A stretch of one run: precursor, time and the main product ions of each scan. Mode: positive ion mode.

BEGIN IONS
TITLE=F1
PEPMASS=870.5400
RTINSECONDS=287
86.0493 23
155.0484 13
297.2014 10
320.1462 100
321.1491 17
325.1985 86
326.2016 17
410.2941 4
433.2379 10
438.2899 96
439.2928 25
440.2966 3
551.3791 20
552.3828 6
END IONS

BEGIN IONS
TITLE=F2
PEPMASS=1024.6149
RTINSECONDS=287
388.2134 1
477.3029 1
488.2847 1
570.3239 1
571.3303 1
576.3715 1
647.4105 1
665.4238 1
669.3987 1
670.4011 1
759.4510 2
760.4519 1
911.5283 2
1024.6144 100
END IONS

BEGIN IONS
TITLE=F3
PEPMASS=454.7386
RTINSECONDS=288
120.0414 55
329.6824 12
332.1776 5
349.1720 5
352.6884 43
353.1904 16
358.1995 9
381.2009 100
381.7019 41
382.2032 10
382.7079 5
383.1978 5
452.1755 5
454.7390 40
END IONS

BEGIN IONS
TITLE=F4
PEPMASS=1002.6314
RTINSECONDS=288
275.1214 29
388.2145 64
389.2163 17
487.2870 70
488.2892 20
570.3280 84
571.3328 30
588.3379 40
589.3430 18
669.4008 100
670.4017 50
687.4120 34
758.4507 86
759.4539 38
END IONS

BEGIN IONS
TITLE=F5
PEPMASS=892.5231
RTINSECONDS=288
295.1855 1
320.1462 3
321.1486 1
325.2001 1
326.2018 1
352.2463 1
438.2893 1
439.2911 1
465.3371 1
477.3011 1
745.4518 8
746.4534 3
747.4569 1
892.5231 100
END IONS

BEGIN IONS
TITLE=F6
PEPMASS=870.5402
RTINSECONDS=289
86.0495 24
155.0480 13
297.2017 8
319.1623 4
320.1461 100
321.1499 18
325.1981 90
326.2005 15
410.2941 5
433.2382 10
438.2900 96
439.2932 26
551.3793 19
552.3815 7
END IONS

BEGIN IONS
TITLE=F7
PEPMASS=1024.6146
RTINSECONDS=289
182.0874 2
295.1852 3
325.1967 2
394.2592 2
477.3029 6
576.3742 6
577.3737 2
647.4136 3
665.4277 2
760.4988 2
911.5377 2
1021.5504 3
1022.5968 3
1024.6169 100
END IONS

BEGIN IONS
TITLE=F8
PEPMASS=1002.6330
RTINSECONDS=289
275.1201 27
388.2134 52
487.2886 56
570.3269 60
571.3334 25
588.3412 45
669.3993 79
670.4043 36
687.4115 28
758.4485 63
759.4509 31
998.5653 56
999.5681 100
1000.5745 51
END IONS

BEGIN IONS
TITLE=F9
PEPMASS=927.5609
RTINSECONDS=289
182.0918 3
196.0686 2
267.1888 3
295.1834 2
309.1660 3
377.1693 2
438.2884 2
492.2849 3
576.3776 2
591.3563 2
665.4254 2
814.4749 4
815.4910 2
927.5609 100
END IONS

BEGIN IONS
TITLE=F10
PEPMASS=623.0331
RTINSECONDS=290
195.0611 5
331.9399 7
333.9351 5
393.9612 13
413.9683 13
415.9625 12
455.9827 15
457.9777 5
475.9884 17
477.9831 29
540.0044 77
541.0048 8
558.0128 25
623.0324 100
END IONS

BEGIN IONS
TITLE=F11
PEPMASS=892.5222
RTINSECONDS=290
155.0484 4
235.1220 13
236.1236 3
320.1464 18
321.1497 4
348.2162 11
349.2166 2
433.2347 2
461.3080 11
462.3075 4
574.3940 4
745.4529 8
746.4568 4
892.5236 100
END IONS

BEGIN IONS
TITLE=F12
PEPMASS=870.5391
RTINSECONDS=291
86.0494 25
155.0478 14
297.2029 9
319.1606 4
320.1463 100
321.1488 20
325.1984 75
326.2019 13
433.2394 8
438.2899 92
439.2940 26
440.2964 4
551.3769 21
552.3829 8
END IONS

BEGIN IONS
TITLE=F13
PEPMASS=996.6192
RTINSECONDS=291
320.1454 2
394.2240 6
448.2702 2
465.2655 11
466.2670 3
512.3045 4
561.3651 3
578.3552 6
579.3541 2
583.3454 4
642.4052 2
691.4415 2
883.5342 2
996.6187 100
END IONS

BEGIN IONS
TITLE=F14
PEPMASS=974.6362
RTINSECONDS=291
247.1232 37
360.2171 64
394.2247 49
459.2900 54
465.2655 67
542.3322 87
543.3349 30
560.3426 56
578.3546 39
641.4026 100
642.4099 40
659.4154 32
730.4541 78
731.4579 36
END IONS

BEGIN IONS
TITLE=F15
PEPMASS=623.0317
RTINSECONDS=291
195.0605 4
287.9299 4
289.9273 4
331.9396 7
393.9618 15
413.9674 8
415.9641 7
455.9832 13
475.9893 14
477.9839 28
540.0038 75
541.0082 7
558.0165 24
623.0323 100
END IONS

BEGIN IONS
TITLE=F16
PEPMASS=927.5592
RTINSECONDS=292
86.0488 6
195.0597 4
267.1523 6
320.1445 22
321.1465 4
380.2453 23
381.2471 6
493.3332 18
494.3323 6
495.3277 4
606.4281 5
924.4716 5
925.4852 6
927.5637 100
END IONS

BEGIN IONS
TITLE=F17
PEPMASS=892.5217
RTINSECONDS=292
235.1226 3
295.1865 2
320.1455 9
321.1506 2
348.2153 4
351.2171 3
433.2399 2
461.3056 4
462.2957 2
464.3087 2
477.3026 3
745.4532 8
746.4534 4
892.5237 100
END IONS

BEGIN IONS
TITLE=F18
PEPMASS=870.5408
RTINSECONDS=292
86.0497 21
155.0491 12
195.0632 5
297.2019 7
320.1458 98
321.1505 22
325.1985 77
326.2018 12
410.2913 7
433.2400 13
438.2882 100
439.2933 20
551.3806 20
552.3839 9
END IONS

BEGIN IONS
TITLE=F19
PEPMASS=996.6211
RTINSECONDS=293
295.1535 3
394.2248 9
465.2624 11
561.3639 4
570.3259 4
578.3564 5
579.3657 3
583.3458 5
758.4564 3
927.5592 15
928.5613 5
993.5210 4
993.6006 3
996.6218 100
END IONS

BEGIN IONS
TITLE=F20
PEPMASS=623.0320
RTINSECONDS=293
289.9262 5
331.9394 7
351.9497 8
393.9611 13
413.9678 7
415.9626 7
455.9790 9
457.9789 5
475.9890 14
477.9839 27
540.0043 68
541.0051 9
558.0160 21
623.0326 100
END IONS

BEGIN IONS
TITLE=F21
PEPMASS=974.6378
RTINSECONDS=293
360.2156 30
366.2251 19
394.2241 43
459.2891 25
465.2646 100
466.2657 32
512.3038 33
542.3271 30
560.3459 39
578.3530 53
583.3441 32
641.4048 36
730.4540 47
731.4581 21
END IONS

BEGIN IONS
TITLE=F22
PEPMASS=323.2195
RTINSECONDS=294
194.1134 8
209.1396 100
210.1430 14
277.2082 5
323.2194 52
END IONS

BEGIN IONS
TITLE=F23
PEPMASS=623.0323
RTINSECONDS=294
289.9265 6
331.9413 6
351.9521 4
393.9591 16
413.9683 9
415.9633 8
455.9799 11
475.9846 14
477.9837 26
540.0018 70
541.0098 8
558.0135 24
623.0320 100
END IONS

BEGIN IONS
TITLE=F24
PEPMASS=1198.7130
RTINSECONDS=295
354.1817 2
395.2650 2
477.3016 3
576.3758 3
577.3709 2
666.4215 3
758.4417 2
778.5119 3
779.5191 2
892.6157 2
1194.6575 5
1195.7029 8
1196.6970 13
1198.7191 100
END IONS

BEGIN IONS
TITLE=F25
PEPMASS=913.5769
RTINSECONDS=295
195.0610 1
211.1124 1
295.1847 5
296.1941 1
320.1480 2
366.2620 2
438.2939 2
477.3021 2
479.3543 4
800.4966 4
801.5026 2
910.5875 2
911.5714 11
913.5790 100
END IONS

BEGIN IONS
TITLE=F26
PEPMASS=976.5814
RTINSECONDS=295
360.2160 26
366.2288 24
394.2226 37
459.2986 20
465.2643 100
512.3043 28
542.3293 37
578.3547 48
583.3453 23
641.3999 25
642.4024 20
973.5925 27
974.5953 27
976.5881 30
END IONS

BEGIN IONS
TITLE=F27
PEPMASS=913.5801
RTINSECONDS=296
182.0857 2
183.0914 1
253.1700 3
295.1857 2
320.1482 2
366.2612 2
477.3068 2
479.3545 5
592.4401 2
800.4991 3
801.4953 2
911.4778 1
911.5634 3
913.5801 100
END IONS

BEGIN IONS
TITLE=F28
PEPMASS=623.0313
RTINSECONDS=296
331.9402 4
351.9504 5
353.9435 4
393.9620 16
413.9680 11
415.9639 9
455.9802 14
457.9760 4
475.9869 18
477.9836 29
540.0028 75
541.0041 11
558.0134 23
623.0324 100
END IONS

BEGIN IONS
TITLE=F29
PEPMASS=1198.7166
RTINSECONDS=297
195.0653 2
478.3085 2
577.3726 2
578.3820 2
665.4235 2
666.4245 6
667.4285 2
779.5138 3
892.6025 2
1194.6764 4
1195.6766 7
1196.5934 2
1196.6990 9
1198.7175 100
END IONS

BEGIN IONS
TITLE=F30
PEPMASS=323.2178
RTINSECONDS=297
84.0297 4
104.9498 4
152.0575 4
157.0713 3
159.0785 4
209.1396 100
210.1446 13
277.2075 5
321.1172 4
323.2198 58
END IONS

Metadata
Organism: Pseudomonas fluorescens
MS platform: impact HD
Material: ground coffee culture extract
Time: day 0
Extract: 50% methanol in water
Project: Paenibacillus and Pseudomonas | coffee culture | MS POS
